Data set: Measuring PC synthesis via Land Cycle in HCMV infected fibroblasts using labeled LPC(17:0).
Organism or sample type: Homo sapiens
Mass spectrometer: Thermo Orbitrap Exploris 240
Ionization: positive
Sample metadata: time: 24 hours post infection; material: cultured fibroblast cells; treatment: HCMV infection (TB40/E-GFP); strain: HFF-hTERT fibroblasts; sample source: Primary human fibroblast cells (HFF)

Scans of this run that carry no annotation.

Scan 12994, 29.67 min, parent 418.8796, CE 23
peak 66.935 / 6475; peak 72.026 / 6201; peak 75.906 / 6738; peak 86.119 / 6641; peak 102.951 / 6514; peak 109.863 / 6338; peak 145.099 / 7017; peak 188.086 / 6255; peak 202.089 / 10000; peak 248.002 / 6943

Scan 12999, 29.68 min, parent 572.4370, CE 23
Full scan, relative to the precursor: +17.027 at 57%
peak 63.946 / 6191; peak 202.089 / 10000; peak 209.916 / 6445; peak 316.119 / 6025; peak 372.050 / 6021; peak 446.663 / 5815; peak 453.534 / 7285

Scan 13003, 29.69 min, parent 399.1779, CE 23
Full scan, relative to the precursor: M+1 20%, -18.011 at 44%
peak 65.024 / 193; peak 115.044 / 202; peak 138.831 / 265; peak 155.177 / 202; peak 228.969 / 623; peak 273.888 / 199; peak 275.837 / 271; peak 399.178 / 10000

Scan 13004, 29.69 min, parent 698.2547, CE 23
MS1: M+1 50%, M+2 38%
peak 100.120 / 6201; peak 169.062 / 5425; peak 202.089 / 10000; peak 228.961 / 8716; peak 239.095 / 5811; peak 295.365 / 6147; peak 448.980 / 5757

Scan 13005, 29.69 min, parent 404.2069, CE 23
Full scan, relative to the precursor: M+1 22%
peak 82.015 / 5161; peak 88.978 / 7993; peak 160.180 / 5464; peak 202.089 / 10000; peak 228.964 / 8911; peak 253.995 / 4788; peak 308.770 / 5059; peak 341.045 / 5049

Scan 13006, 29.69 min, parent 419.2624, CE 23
peak 54.938 / 9868; peak 123.013 / 8638; peak 127.901 / 10000; peak 195.165 / 8799; peak 205.040 / 9302; peak 324.028 / 9658

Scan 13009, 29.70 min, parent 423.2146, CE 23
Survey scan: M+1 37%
peak 108.916 / 503; peak 133.171 / 504; peak 357.148 / 691; peak 423.214 / 10000

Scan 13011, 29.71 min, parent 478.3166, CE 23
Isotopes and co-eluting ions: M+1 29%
peak 50.960 / 4502; peak 139.145 / 4158; peak 144.974 / 4407; peak 195.964 / 5010; peak 204.781 / 4482; peak 228.965 / 10000; peak 352.874 / 4644; peak 398.853 / 4744

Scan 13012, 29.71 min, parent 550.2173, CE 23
peak 92.929 / 7627; peak 115.877 / 7637; peak 228.966 / 10000; peak 301.779 / 8433; peak 330.079 / 8218; peak 420.489 / 7769; peak 433.126 / 8979; peak 435.738 / 8257; peak 440.349 / 8208; peak 454.436 / 8369

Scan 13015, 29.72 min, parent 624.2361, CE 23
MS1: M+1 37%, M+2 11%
peak 92.953 / 5063; peak 145.882 / 4456; peak 168.099 / 5469; peak 202.089 / 10000; peak 228.963 / 9663; peak 303.677 / 4670; peak 313.385 / 4692; peak 336.857 / 4941; peak 415.975 / 5532

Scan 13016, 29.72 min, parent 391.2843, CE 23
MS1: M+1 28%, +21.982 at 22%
peak 59.340 / 5596; peak 74.670 / 6885; peak 94.363 / 5781; peak 169.224 / 5249; peak 171.526 / 5400; peak 180.436 / 5503; peak 228.962 / 10000; peak 243.970 / 6196; peak 363.165 / 6245

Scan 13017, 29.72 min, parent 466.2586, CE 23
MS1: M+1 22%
peak 55.086 / 8638; peak 57.001 / 7881; peak 58.002 / 8745; peak 88.978 / 10000; peak 120.873 / 7881; peak 397.366 / 8496

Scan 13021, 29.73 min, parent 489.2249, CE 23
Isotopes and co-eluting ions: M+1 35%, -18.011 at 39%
peak 78.051 / 404; peak 108.897 / 459; peak 228.967 / 1098; peak 489.225 / 10000

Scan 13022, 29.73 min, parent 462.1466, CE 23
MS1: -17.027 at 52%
peak 105.099 / 5508; peak 202.066 / 9482; peak 228.963 / 10000; peak 341.364 / 4971; peak 383.309 / 6157; peak 419.811 / 4839

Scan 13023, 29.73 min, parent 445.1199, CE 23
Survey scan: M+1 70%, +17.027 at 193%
peak 167.888 / 3279; peak 189.978 / 3140; peak 228.968 / 10000; peak 272.335 / 3660; peak 334.806 / 3259; peak 341.017 / 5220; peak 341.276 / 3052; peak 439.912 / 3589

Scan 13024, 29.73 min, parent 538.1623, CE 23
peak 228.970 / 10000; peak 310.918 / 7578; peak 355.023 / 7544; peak 454.390 / 6792

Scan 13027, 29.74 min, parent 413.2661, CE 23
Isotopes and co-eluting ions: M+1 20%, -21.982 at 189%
peak 148.183 / 1155; peak 230.866 / 1154; peak 269.699 / 1163; peak 308.122 / 1252; peak 404.962 / 1305; peak 413.265 / 10000

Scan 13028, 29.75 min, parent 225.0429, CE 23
peak 50.989 / 2312; peak 101.855 / 2098; peak 116.946 / 2148; peak 118.999 / 2268; peak 157.080 / 2148; peak 189.931 / 2220; peak 202.089 / 4601; peak 202.880 / 2243; peak 225.043 / 10000

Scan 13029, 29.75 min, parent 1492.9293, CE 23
peak 182.968 / 1238; peak 228.963 / 10000; peak 244.082 / 1182; peak 433.346 / 1212; peak 522.618 / 1254; peak 537.487 / 1124; peak 731.482 / 1365; peak 950.138 / 1174; peak 1002.038 / 1075

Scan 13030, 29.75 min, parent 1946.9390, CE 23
peak 202.089 / 10000; peak 226.055 / 4729; peak 259.575 / 5059; peak 300.238 / 4768; peak 404.653 / 5493; peak 412.270 / 5806; peak 431.460 / 4688; peak 463.665 / 4795

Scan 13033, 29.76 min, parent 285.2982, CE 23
peak 82.877 / 921; peak 101.103 / 1017; peak 228.969 / 7197; peak 285.298 / 10000

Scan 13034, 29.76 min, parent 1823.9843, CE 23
peak 157.042 / 1382; peak 158.590 / 1373; peak 228.961 / 10000; peak 228.976 / 1998; peak 262.689 / 1517; peak 336.224 / 1409; peak 364.872 / 1401; peak 454.792 / 1517; peak 953.420 / 1637

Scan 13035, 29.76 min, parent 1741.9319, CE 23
peak 228.955 / 3445; peak 228.971 / 10000; peak 254.351 / 1564; peak 364.351 / 1796; peak 492.372 / 1677; peak 654.746 / 1748; peak 1350.642 / 1760; peak 1386.475 / 1840; peak 1427.430 / 1672

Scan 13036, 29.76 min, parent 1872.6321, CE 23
peak 249.182 / 8657; peak 252.569 / 9541; peak 311.198 / 8936; peak 371.701 / 8516; peak 396.046 / 7974; peak 477.730 / 9556; peak 925.837 / 8765; peak 981.225 / 10000; peak 1169.068 / 9302; peak 1217.955 / 8271

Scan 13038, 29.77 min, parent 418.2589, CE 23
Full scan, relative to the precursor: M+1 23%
peak 113.894 / 6323; peak 221.082 / 6851; peak 228.961 / 10000; peak 268.293 / 6899

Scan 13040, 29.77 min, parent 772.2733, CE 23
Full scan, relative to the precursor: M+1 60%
peak 85.978 / 6660; peak 118.834 / 6826; peak 173.186 / 7002; peak 189.067 / 7407; peak 228.960 / 10000; peak 287.163 / 6387; peak 400.900 / 7168; peak 474.520 / 6348; peak 514.208 / 6758

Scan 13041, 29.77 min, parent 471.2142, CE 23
peak 80.984 / 1469; peak 190.084 / 1825; peak 277.280 / 1484; peak 426.367 / 1420; peak 471.213 / 10000

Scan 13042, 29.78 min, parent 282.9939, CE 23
peak 53.437 / 8711; peak 61.467 / 8974; peak 61.484 / 8825; peak 67.417 / 9350; peak 70.433 / 9379; peak 74.625 / 8926; peak 79.026 / 8419; peak 102.263 / 9845; peak 117.202 / 8473; peak 267.500 / 10000

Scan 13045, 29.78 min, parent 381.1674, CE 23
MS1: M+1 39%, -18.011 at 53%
peak 63.023 / 512; peak 133.993 / 528; peak 174.890 / 558; peak 202.089 / 1179; peak 203.070 / 546; peak 225.941 / 622; peak 234.917 / 598; peak 246.257 / 522; peak 378.262 / 542; peak 381.167 / 10000

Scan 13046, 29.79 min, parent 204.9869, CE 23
peak 47.056 / 1009; peak 88.978 / 1971; peak 204.987 / 10000
